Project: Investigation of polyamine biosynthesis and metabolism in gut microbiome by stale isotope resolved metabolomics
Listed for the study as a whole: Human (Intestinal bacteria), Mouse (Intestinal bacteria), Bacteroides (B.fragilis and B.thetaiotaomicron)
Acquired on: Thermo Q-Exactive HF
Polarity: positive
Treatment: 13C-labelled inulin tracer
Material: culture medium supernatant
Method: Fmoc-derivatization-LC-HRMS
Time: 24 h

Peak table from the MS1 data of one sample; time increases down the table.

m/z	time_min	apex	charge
141.9585	0.57	2.6e6	-
143.9589	0.57	1.8e6	-
98.9617	0.57	1.4e6	-
184.9854	0.57	1.2e6	-
138.9799	0.57	9.4e5	-
161.9694	0.57	8.2e5	-
133.9745	0.57	8.0e5	-
118.9674	0.57	8.0e5	-
200.9722	0.57	7.4e5	-
145.9543	0.57	7.3e5	-
154.9667	0.57	6.6e5	-
252.9726	0.57	6.2e5	-
125.9642	0.57	6.1e5	-
182.9616	0.57	6.0e5	-
119.9571	0.57	5.4e5	-
158.9612	0.57	3.1e6	1
135.1167	0.57	1.7e6	-
130.0079	0.57	1.6e6	1
131.1623	0.57	1.6e6	-
106.9922	0.57	1.2e6	-
224.0626	0.57	7.7e5	1
225.0601	0.57	5.9e5	-
176.0133	0.57	5.7e5	-
81.0704	0.58	2.7e6	-
136.0214	0.58	1.5e6	-
225.0426	0.58	6.2e5	-
116.0528	0.58	2.9e6	-
130.9663	0.58	1.1e6	-
97.1016	0.58	8.6e5	-
101.0964	0.59	1.9e6	-
391.2837	0.59	1.0e6	-
87.0809	0.59	9.7e5	-
300.0603	0.59	9.7e5	-
137.1324	0.59	9.6e5	-
298.0811	0.59	8.3e5	-
103.0757	0.59	5.5e5	1
135.1167	0.60	1.6e6	1
214.0893	0.60	1.1e6	-
83.0861	0.60	9.9e5	-
271.2628	0.60	6.1e5	-
280.1621	0.60	5.2e5	-
117.0911	0.60	5.1e5	-
75.0267	0.60	5.1e5	-
114.0915	0.60	2.5e6	1
91.0394	0.60	2.2e6	-
111.1170	0.60	7.1e5	1
301.0580	0.60	6.9e5	-
355.0694	0.60	5.4e5	1
81.0704	0.61	3.0e6	-
85.0653	0.61	1.3e6	-
129.1274	0.61	1.2e6	-
143.1429	0.61	1.1e6	-
95.0859	0.61	8.4e5	1
120.0237	0.61	8.4e5	-
115.1119	0.61	1.8e6	-
149.9774	0.61	5.4e5	-
136.0214	0.62	1.8e6	-
130.1226	0.62	5.5e5	-
205.0857	0.62	1.4e6	1
97.1016	0.62	7.8e5	-
159.0650	0.62	6.7e5	-
100.0841	0.62	6.5e5	-
279.1588	0.63	2.8e6	-
129.1274	0.63	1.2e6	1
109.1014	0.63	8.2e5	-
123.0441	0.63	6.3e5	-
179.0853	0.63	5.1e5	-
111.0806	0.63	5.1e5	1
371.1008	0.64	2.8e6	1
139.1116	0.64	2.0e6	-
127.1118	0.64	1.0e6	-
102.0916	0.64	6.8e5	-
137.0596	0.64	5.9e5	1
115.0755	0.64	5.4e5	-
88.0762	0.64	5.3e5	-
123.1169	0.64	6.0e5	1
136.0215	0.65	2.0e6	1
80.0501	0.65	1.6e6	1
121.0649	0.65	1.2e6	1
87.0446	0.65	9.6e5	-
97.0652	0.65	8.3e5	-
181.0645	0.65	6.3e5	-
143.1066	0.65	6.0e5	1
135.0804	0.65	5.8e5	-
113.0963	0.65	7.7e5	1
145.1222	0.65	6.6e5	-
99.5315	0.65	6.3e5	-
149.0960	0.65	5.9e5	1
130.1227	0.65	5.7e5	-
211.9839	0.66	1.6e6	1
234.9999	0.66	6.3e5	-
102.1280	0.66	6.1e5	-
229.9945	0.66	5.1e5	-
98.9757	0.66	8.8e5	-
193.9735	0.66	8.2e5	-
100.0115	0.66	7.2e5	-
140.0017	0.66	6.6e5	-
149.9527	0.67	7.8e5	-
175.0277	0.67	5.3e5	-
90.9771	0.68	2.8e6	-
143.9967	0.68	2.0e6	-
214.9173	0.68	1.5e6	-
232.9278	0.68	1.2e6	-
121.0648	0.68	7.9e5	-
300.9152	0.68	6.9e5	-
418.8793	0.69	1.1e6	-
282.9047	0.69	1.1e6	-
79.0185	0.69	5.3e5	-
152.9470	0.69	1.5e6	-
350.8919	0.69	1.3e6	-
486.8670	0.69	8.1e5	-
554.8543	0.69	5.7e5	-
622.8411	0.69	5.5e5	-
690.8286	0.69	5.2e5	-
131.1623	0.70	2.2e6	-
560.8711	0.70	2.6e6	-
628.8582	0.71	2.5e6	1
321.0431	0.72	1.6e6	-
900.8074	0.72	1.3e6	-
157.0834	0.72	7.0e5	-
492.8838	0.72	3.1e6	-
696.8454	0.72	2.3e6	-
764.8326	0.72	1.9e6	-
832.8201	0.72	1.7e6	-
968.7950	0.72	8.0e5	-
297.2396	0.73	2.7e6	-
185.1146	0.73	1.1e6	-
733.8474	0.73	8.4e5	1
767.8417	0.73	8.2e5	-
801.8346	0.73	7.2e5	1
869.8218	0.73	6.7e5	-
937.8094	0.73	5.7e5	-
165.0883	0.73	5.7e5	-
161.0934	0.73	5.5e5	-
302.1439	0.73	1.8e6	-
241.0678	0.73	1.6e6	1
113.0575	0.73	1.6e6	-
236.0710	0.73	8.8e5	-
903.8159	0.73	7.0e5	1
835.8283	0.73	6.6e5	1
169.0833	0.73	5.4e5	-
699.8536	0.74	7.3e5	-
665.8602	0.74	6.8e5	-
341.2658	0.74	6.7e5	-
90.9741	0.74	5.8e5	-
193.1309	0.74	2.2e6	-
413.2657	0.74	1.5e6	1
215.1250	0.74	7.5e5	-
237.1456	0.74	6.3e5	-
139.0728	0.74	5.8e5	-
141.0884	0.75	2.1e6	-
167.1040	0.75	1.3e6	-
175.1092	0.75	7.5e5	-
193.1198	0.75	5.7e5	-
636.8797	0.76	1.2e6	1
805.3448	0.77	1.5e6	2
839.3386	0.77	1.5e6	-
669.3706	0.77	1.1e6	-
600.8812	0.78	1.0e6	-
240.9665	0.78	7.5e5	-
136.0732	0.79	1.0e6	-
378.8994	0.79	6.3e5	-
395.0789	0.79	1.0e6	-
91.9871	0.79	7.0e5	-
100.7575	0.79	6.2e5	-
85.6493	0.80	1.1e6	-
635.3770	0.80	5.4e5	-
697.8484	0.80	5.1e5	1
703.3640	0.80	1.4e6	-
975.3128	0.80	1.2e6	-
91.9866	0.80	7.6e5	-
446.8874	0.80	7.2e5	-
669.8707	0.80	5.6e5	-
280.0918	0.80	5.1e5	-
242.9250	0.81	2.1e6	-
771.3510	0.81	1.8e6	-
737.3578	0.81	1.6e6	-
78.0952	0.81	1.4e6	-
907.3260	0.81	1.4e6	1
93.2034	0.81	1.0e6	-
692.8334	0.81	8.3e5	-
556.8592	0.81	7.4e5	-
239.1977	0.81	5.4e5	-
896.7954	0.81	5.2e5	-
283.2240	0.81	2.2e6	-
873.3318	0.81	1.6e6	1
941.3193	0.81	1.6e6	-
568.8923	0.81	1.3e6	-
908.8286	0.81	9.9e5	-
624.8463	0.81	8.8e5	-
828.8083	0.81	7.3e5	-
941.8202	0.81	7.1e5	-
760.8205	0.82	8.1e5	-
226.8578	0.82	6.0e5	-
997.4739	0.82	5.5e5	-
298.2429	0.82	5.3e5	-
327.2501	0.82	5.1e5	-
273.1668	0.84	7.6e5	-
150.1124	0.85	1.6e6	1
140.0680	0.85	1.2e6	-
107.0494	0.85	1.0e6	-
488.8719	0.85	7.2e5	-
132.1018	0.85	5.6e5	-
131.1623	0.85	1.8e6	-
118.0863	0.85	1.2e6	-
855.8264	0.85	6.0e5	-
651.8654	0.85	5.5e5	-
167.0926	0.86	2.1e6	1
216.1204	0.86	2.1e6	1
203.0523	0.86	1.8e6	-
99.0807	0.86	1.1e6	-
352.8968	0.86	7.4e5	-
719.8521	0.86	6.3e5	-
214.1046	0.87	1.7e6	-
192.1228	0.87	9.7e5	-
132.0748	0.87	8.0e5	-
583.8784	0.87	6.9e5	-
787.8396	0.87	6.1e5	-
194.1385	0.87	1.3e6	1
447.9034	0.87	1.2e6	-
137.1298	0.87	9.7e5	-
132.1131	0.87	9.7e5	-
420.8844	0.87	9.4e5	-
675.9011	0.87	7.8e5	-
379.9158	0.87	6.6e5	-
218.9196	0.87	6.3e5	-
471.9398	0.88	1.1e6	-
539.9273	0.88	9.3e5	-
365.1049	0.88	9.1e5	-
607.9143	0.88	7.7e5	-
743.8888	0.88	7.4e5	-
515.8911	0.88	6.8e5	-
189.0732	0.88	5.7e5	-
267.9776	0.88	2.8e6	-
243.9413	0.88	1.8e6	-
216.9223	0.88	1.7e6	-
403.9523	0.88	1.1e6	-
137.0650	0.88	1.1e6	-
139.0501	0.88	8.1e5	-
101.0615	0.88	6.9e5	-
114.0646	0.88	5.5e5	-
128.0593	0.89	1.9e6	1
199.9904	0.89	1.9e6	-
233.0627	0.89	1.6e6	-
335.9649	0.89	1.4e6	-
107.9670	0.89	9.7e5	-
245.9958	0.89	6.5e5	-
196.9612	0.89	5.5e5	-
499.9346	0.89	1.4e6	-
162.0135	0.89	1.1e6	-
150.0773	0.89	9.9e5	-
567.9219	0.89	8.6e5	-
635.9090	0.89	5.8e5	-
126.0526	0.90	1.6e6	-
431.9472	0.90	1.5e6	-
130.0660	0.90	9.9e5	-
211.1187	0.90	8.3e5	-
131.1623	0.91	2.4e6	-
363.9596	0.91	1.4e6	-
110.0602	0.91	1.4e6	1
500.9687	0.91	8.1e5	1
568.9560	0.91	5.8e5	-
336.9989	0.91	5.2e5	-
102.1280	0.92	1.9e6	1
432.9813	0.92	1.5e6	1
258.1038	0.92	6.9e5	-
188.0541	0.92	1.5e6	1
569.9901	0.92	9.7e5	-
381.9840	0.92	7.4e5	-
502.0027	0.92	6.0e5	-
163.1226	0.92	5.0e5	-
315.0170	0.93	2.5e6	1
156.0266	0.93	2.9e6	-
89.0602	0.93	2.2e6	-
102.1280	0.93	2.0e6	1
162.0020	0.93	9.2e5	-
106.0598	0.93	5.4e5	-
452.0259	0.94	1.4e6	1
79.0218	0.94	9.6e5	-
121.0648	0.94	5.4e5	-
134.0544	0.94	5.2e5	-
80.0500	0.95	1.3e6	-
589.0346	0.95	7.8e5	-
844.0072	0.95	7.1e5	1
175.9719	0.95	1.2e6	-
706.9984	0.95	9.6e5	1
137.1323	0.95	7.2e5	-
491.9741	0.95	6.2e5	-
104.0709	0.96	2.5e6	-
158.1539	0.96	2.2e6	1
140.0317	0.96	1.4e6	-
518.9931	0.96	1.1e6	-
765.9910	0.96	5.5e5	1
89.0602	0.96	2.5e6	-
656.0015	0.96	8.3e5	-
628.9825	0.96	8.1e5	1
793.0101	0.96	5.4e5	1
81.0704	0.97	2.1e6	-
208.1177	0.97	1.7e6	-
106.0776	0.97	8.8e5	-
123.0553	0.97	1.7e6	-
275.0247	0.97	1.4e6	-
394.1093	0.98	1.5e6	-
129.0659	0.99	1.3e6	-
100.0396	0.99	5.8e5	-
199.0292	1.00	7.8e5	-
128.0527	1.00	7.2e5	-
436.0192	1.00	5.3e5	-
129.0561	1.00	1.9e6	-
206.1021	1.00	7.1e5	-
530.0399	1.00	5.7e5	-
125.0427	1.01	6.1e5	-
97.0652	1.01	5.4e5	-
273.0294	1.01	3.0e6	-
412.0333	1.01	2.4e6	-
80.0500	1.01	1.3e6	-
127.0687	1.01	8.5e5	-
227.0240	1.01	8.4e5	-
128.0527	1.01	6.7e5	-
116.0707	1.01	5.4e5	-
116.0527	1.02	1.9e6	-
128.0721	1.02	1.8e6	1
126.0654	1.02	5.9e5	-
204.0081	1.03	1.0e6	-
137.1323	1.03	9.0e5	-
185.1647	1.03	5.8e5	1
573.0282	1.03	5.4e5	-
529.0366	1.04	3.0e6	-
81.0704	1.04	2.0e6	-
210.9798	1.04	1.2e6	-
160.0035	1.04	9.0e5	-
114.0915	1.04	2.0e6	-
287.0183	1.04	7.6e5	1
845.0416	1.05	1.7e6	1
370.0456	1.05	9.9e5	-
392.0275	1.06	1.5e6	-
420.9809	1.06	1.5e6	1
557.9898	1.07	2.6e6	1
301.9828	1.07	2.0e6	1
324.9987	1.07	9.3e5	-
283.9722	1.07	1.2e6	1
460.0151	1.07	6.5e5	-
219.0795	1.08	6.7e5	-
255.9773	1.08	5.1e5	-
79.0548	1.08	1.9e6	-
241.0614	1.08	9.2e5	-
123.0441	1.09	5.6e5	-
227.9824	1.09	5.5e5	-
110.0602	1.10	5.3e5	-
273.1205	1.11	7.2e5	-
481.0913	1.11	5.9e5	1
143.0814	1.11	2.3e6	1
268.1036	1.11	1.8e6	-
174.1487	1.11	6.9e5	-
130.0498	1.11	6.1e5	-
136.0617	1.11	5.8e5	-
133.0317	1.12	1.7e6	1
371.0923	1.12	1.4e6	-
102.1029	1.12	1.4e6	-
195.0061	1.12	1.2e6	1
165.1021	1.12	6.2e5	-
199.1803	1.12	6.1e5	-
115.0503	1.12	5.9e5	-
124.0757	1.12	5.6e5	-
121.0649	1.12	2.9e6	1
186.1851	1.12	2.2e6	1
189.1618	1.12	1.1e6	-
151.0422	1.12	1.0e6	-
98.0604	1.12	9.3e5	-
344.0825	1.12	6.3e5	-
116.0707	1.12	6.2e5	-
145.0429	1.12	6.0e5	-
160.1079	1.12	5.8e5	-
195.0763	1.13	2.7e6	1
251.1499	1.13	2.0e6	1
140.0680	1.13	1.1e6	-
118.0864	1.13	1.0e6	-
125.0710	1.13	9.3e5	-
132.1018	1.13	9.2e5	-
269.1066	1.13	7.6e5	-
120.0931	1.13	6.9e5	-
167.0817	1.13	6.4e5	-
153.1021	1.13	6.2e5	-
237.1342	1.13	6.1e5	-
122.0965	1.13	1.0e6	-
246.2060	1.13	9.2e5	-
137.1072	1.13	8.8e5	-
165.0632	1.13	8.4e5	-
227.0634	1.13	5.3e5	-
160.0961	1.13	5.2e5	-
256.1764	1.14	1.7e6	1
100.0760	1.14	7.8e5	-
231.0836	1.14	7.6e5	-
248.1002	1.15	7.0e5	-
95.0859	1.15	6.8e5	-
101.0236	1.16	2.4e6	-
151.1229	1.16	2.3e6	1
157.0971	1.16	5.8e5	-
145.1222	1.16	5.1e5	-
87.0445	1.16	1.9e6	-
